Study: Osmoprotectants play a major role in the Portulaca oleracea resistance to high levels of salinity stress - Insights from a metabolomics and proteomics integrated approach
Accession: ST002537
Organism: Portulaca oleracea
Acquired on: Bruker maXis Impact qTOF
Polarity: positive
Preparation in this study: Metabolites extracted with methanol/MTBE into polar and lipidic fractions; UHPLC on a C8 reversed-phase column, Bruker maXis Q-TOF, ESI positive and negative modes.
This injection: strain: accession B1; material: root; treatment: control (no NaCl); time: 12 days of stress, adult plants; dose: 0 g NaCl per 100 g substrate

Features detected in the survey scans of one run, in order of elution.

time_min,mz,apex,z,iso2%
16.87,539.3,1.4e3,-,-
16.88,372.2,1.7e3,-,-
16.88,496.4,1.5e3,-,-
16.89,385.2,1.9e3,-,-
16.89,425.4,1.8e3,-,-
16.89,754.0,1.5e3,-,-
16.90,357.1,1.5e3,-,-
16.90,786.0,1.4e3,-,-
16.91,349.2,2.2e3,-,-
16.92,612.4,2.0e3,-,-
16.92,757.0,1.6e3,-,-
16.92,367.1,2.1e3,-,-
16.92,531.4,2.0e3,-,-
16.93,756.5,1.9e3,-,-
16.93,383.3,1.7e3,-,-
16.93,507.1,1.9e3,-,-
16.93,301.1,1.7e3,-,-
16.93,670.4,1.6e3,-,-
16.93,727.5,1.3e3,-,-
16.93,699.0,1.2e3,-,-
16.94,370.3,1.7e3,-,-
16.95,430.9,2.3e3,-,-
16.95,294.9,1.9e3,-,-
16.95,339.3,1.8e3,-,-
16.95,610.0,1.5e3,-,-
16.95,514.9,1.3e3,-,-
16.96,626.4,1.5e3,-,-
16.96,429.3,1.3e3,-,-
16.97,698.4,1.4e3,-,-
16.97,677.4,2.0e3,-,-
16.97,619.9,1.8e3,-,-
16.97,557.1,1.3e3,-,-
16.98,598.8,1.6e3,-,-
16.98,495.2,2.0e3,-,-
16.98,530.8,1.7e3,-,-
16.98,614.8,1.4e3,-,-
17.00,677.9,1.6e3,-,-
17.00,232.9,1.9e3,-,-
17.01,546.8,2.2e3,-,-
17.01,122.1,1.7e3,-,-
17.01,562.8,1.7e3,-,-
17.01,630.8,1.4e3,-,-
17.02,250.9,1.4e3,-,-
17.02,222.8,1.8e3,-,-
17.03,551.6,1.9e3,-,-
17.03,674.9,2.2e3,-,-
17.03,521.8,1.6e3,-,-
17.03,510.8,1.6e3,-,-
17.03,610.2,1.2e3,-,-
17.04,494.6,1.9e3,-,-
17.04,409.3,1.8e3,-,-
17.04,616.9,1.8e3,-,-
17.04,232.1,1.6e3,-,-
17.05,266.8,2.1e3,-,-
17.05,371.3,1.6e3,-,-
17.05,303.3,1.5e3,-,-
17.06,265.1,2.2e3,-,-
17.06,179.1,2.1e3,-,-
17.06,365.2,1.4e3,-,-
17.07,606.9,2.0e3,-,-
17.07,751.5,1.6e3,-,-
17.07,471.1,1.5e3,-,-
17.07,229.2,1.5e3,-,-
17.07,355.3,1.1e3,-,-
17.07,780.6,1.4e3,-,-
17.08,195.1,1.9e3,-,-
17.08,241.2,1.7e3,-,-
17.08,453.2,1.4e3,-,-
17.09,469.8,2.0e3,-,-
17.10,449.8,2.0e3,-,-
17.10,313.9,2.3e3,-,-
17.10,299.9,2.0e3,-,-
17.10,265.9,1.8e3,-,-
17.10,273.9,1.8e3,-,-
17.11,121.0,2.3e3,-,-
17.11,289.9,2.2e3,-,-
17.11,331.9,1.9e3,-,-
17.11,278.9,1.9e3,-,-
17.11,266.9,1.6e3,-,-
17.11,318.9,1.4e3,-,-
17.12,138.0,2.1e3,-,-
17.12,102.9,1.9e3,-,-
17.12,118.5,1.6e3,-,-
17.12,244.9,1.4e3,-,-
17.12,161.0,2.1e3,-,-
17.12,253.0,1.8e3,-,-
17.12,105.5,1.7e3,-,-
17.13,159.9,1.8e3,-,-
17.13,178.0,2.1e3,-,-
17.14,271.9,1.8e3,-,-
17.14,336.9,1.4e3,-,-
17.15,276.9,1.6e3,-,-
17.16,277.9,1.8e3,-,-
17.16,204.0,1.8e3,-,-
17.17,300.9,1.7e3,-,-
17.18,112.0,2.1e3,-,-
17.18,103.0,1.6e3,-,-
17.18,151.9,1.9e3,-,-
17.18,172.0,1.9e3,-,-
17.20,167.0,1.4e3,-,-
17.20,190.0,1.4e3,-,-
17.21,77.0,1.6e3,-,-
17.21,313.9,1.6e3,-,-
17.22,225.1,1.5e3,-,-
17.23,282.9,2.2e3,-,-
17.24,471.8,1.5e3,-,-
17.25,258.9,1.8e3,-,-
17.25,512.8,1.6e3,-,-
17.25,145.5,1.3e3,-,-
17.25,303.9,1.5e3,-,-
17.25,231.9,1.4e3,-,-
17.25,381.8,1.4e3,-,-
17.25,408.8,1.3e3,-,-
17.26,275.9,2.0e3,-,-
17.26,426.8,1.8e3,-,-
17.27,280.9,1.5e3,-,-
17.29,293.9,1.7e3,-,-
17.29,168.0,1.3e3,-,-
17.30,190.0,2.3e3,-,-
17.30,151.9,2.2e3,-,-
17.30,313.9,1.8e3,-,-
17.32,130.0,1.4e3,-,-
17.34,161.0,1.7e3,-,-
17.34,115.0,1.6e3,-,-
17.34,206.0,1.2e3,-,-
17.35,184.0,2.0e3,-,-
17.35,112.0,1.5e3,-,-
17.35,103.0,1.4e3,-,-
17.36,194.1,1.8e3,-,-
17.36,237.0,1.3e3,-,-
17.37,174.0,2.1e3,-,-
17.37,213.9,1.8e3,-,-
17.38,119.1,1.5e3,-,-
17.38,116.0,1.8e3,-,-
17.39,231.9,2.0e3,-,-
17.39,200.0,1.7e3,-,-
17.39,194.1,1.9e3,-,-
17.41,173.0,1.5e3,-,-
17.41,115.0,1.4e3,-,-
17.41,408.8,1.2e3,-,-
17.41,149.0,2.0e3,-,-
17.41,246.9,1.8e3,-,-
17.42,202.0,1.7e3,-,-
17.42,225.1,1.3e3,-,-
17.42,471.8,1.7e3,-,-
17.43,161.0,2.1e3,-,-
17.45,161.0,1.6e3,-,-
17.46,287.9,1.8e3,-,-
17.47,282.9,1.7e3,-,-
17.48,264.9,2.3e3,-,-
17.48,280.9,1.8e3,-,-
17.48,105.0,1.6e3,-,-
17.49,179.0,1.8e3,-,-
17.52,103.1,1.4e3,-,-
17.52,161.0,1.5e3,-,-
17.52,115.0,1.5e3,-,-
17.52,149.0,1.4e3,-,-
17.53,275.9,2.1e3,-,-
17.53,426.8,2.2e3,-,-
17.54,408.8,1.5e3,-,-
17.55,105.0,1.6e3,-,-
17.57,155.0,1.4e3,-,-
17.59,103.1,1.5e3,-,-
17.59,89.5,1.5e3,-,-
17.61,119.0,1.3e3,-,-
17.61,200.0,1.2e3,-,-
17.65,161.0,1.7e3,-,-
17.65,149.0,1.6e3,-,-
17.68,204.0,2.3e3,-,-
17.68,149.0,1.5e3,-,-
17.68,119.1,1.5e3,-,-
17.68,154.0,1.4e3,-,-
17.69,86.5,1.2e3,-,-
17.71,295.9,1.8e3,-,-
17.73,107.5,1.4e3,-,-
17.74,176.0,1.6e3,-,-
17.76,194.1,1.2e3,-,-
17.77,174.0,1.3e3,-,-
17.78,149.0,2.1e3,-,-
17.80,119.1,1.4e3,-,-
17.82,106.0,1.7e3,-,-
17.82,149.0,1.7e3,-,-
17.82,100.9,1.2e3,-,-
17.83,196.0,1.6e3,-,-
17.84,105.0,1.6e3,-,-
17.84,149.0,2.2e3,-,-
17.87,119.1,1.3e3,-,-
17.88,149.0,1.5e3,-,-
17.90,164.0,1.2e3,-,-
17.92,96.5,1.3e3,-,-
17.98,149.0,2.1e3,-,-
17.98,196.0,1.5e3,-,-
17.99,129.0,1.3e3,-,-
18.03,103.1,2.0e3,-,-
18.04,96.5,1.6e3,-,-
18.06,86.0,1.6e3,-,-
18.07,149.0,2.2e3,-,-
18.08,105.0,2.2e3,-,-
18.08,204.0,1.6e3,-,-
18.09,99.5,1.4e3,-,-
18.12,87.5,1.2e3,-,-
18.13,187.0,1.5e3,-,-
18.15,78.0,1.5e3,-,-
18.16,119.1,1.7e3,-,-
18.17,96.5,1.2e3,-,-
18.20,88.0,1.6e3,-,-
18.23,105.0,1.6e3,-,-
18.25,131.0,1.3e3,-,-
18.28,96.5,1.7e3,-,-
18.35,108.5,1.1e3,-,-
18.38,131.0,1.4e3,-,-
18.38,178.0,1.2e3,-,-
18.39,119.1,1.8e3,-,-
18.46,178.0,1.3e3,-,-
18.54,119.1,1.8e3,-,-
18.60,132.0,2.1e3,-,-
18.65,135.9,1.3e3,-,-
18.73,102.1,1.6e3,-,-
18.75,97.0,1.5e3,-,-
18.76,105.0,1.5e3,-,-
18.76,178.0,1.1e3,-,-
18.81,201.0,1.6e3,-,-
18.84,102.1,1.7e3,-,-
18.84,97.0,1.3e3,-,-
18.86,132.0,1.4e3,-,-
18.95,201.0,1.5e3,-,-
19.00,96.5,1.5e3,-,-
19.01,114.0,1.7e3,-,-
19.03,102.1,1.5e3,-,-
19.05,105.0,1.6e3,-,-
19.15,119.1,1.6e3,-,-
19.16,238.0,1.5e3,-,-
19.20,96.5,1.4e3,-,-
19.23,238.0,1.6e3,-,-
19.24,135.9,1.4e3,-,-
19.35,102.1,2.0e3,-,-
19.35,175.0,1.3e3,-,-
19.40,119.1,1.7e3,-,-
19.42,96.5,1.6e3,-,-
19.42,102.1,1.2e3,-,-
19.48,149.0,1.6e3,-,-
19.52,119.1,1.2e3,-,-
19.54,102.1,1.6e3,-,-
19.56,238.0,1.5e3,-,-
19.60,205.0,1.3e3,-,-
19.64,105.0,1.8e3,-,-
19.69,119.1,1.6e3,-,-
19.72,175.0,1.4e3,-,-
19.73,87.0,1.7e3,-,-
19.79,105.0,2.0e3,-,-
19.81,220.0,1.2e3,-,-
19.85,96.5,1.3e3,-,-
19.87,105.0,1.3e3,-,-
19.87,149.0,2.1e3,-,-
19.92,175.0,1.3e3,-,-
19.94,236.0,2.2e3,-,-
19.95,238.0,1.1e3,-,-
19.99,175.0,1.9e3,-,-
20.02,87.0,1.5e3,-,-
20.05,96.5,1.4e3,-,-
20.06,220.0,1.7e3,-,-
20.06,205.0,1.3e3,-,-
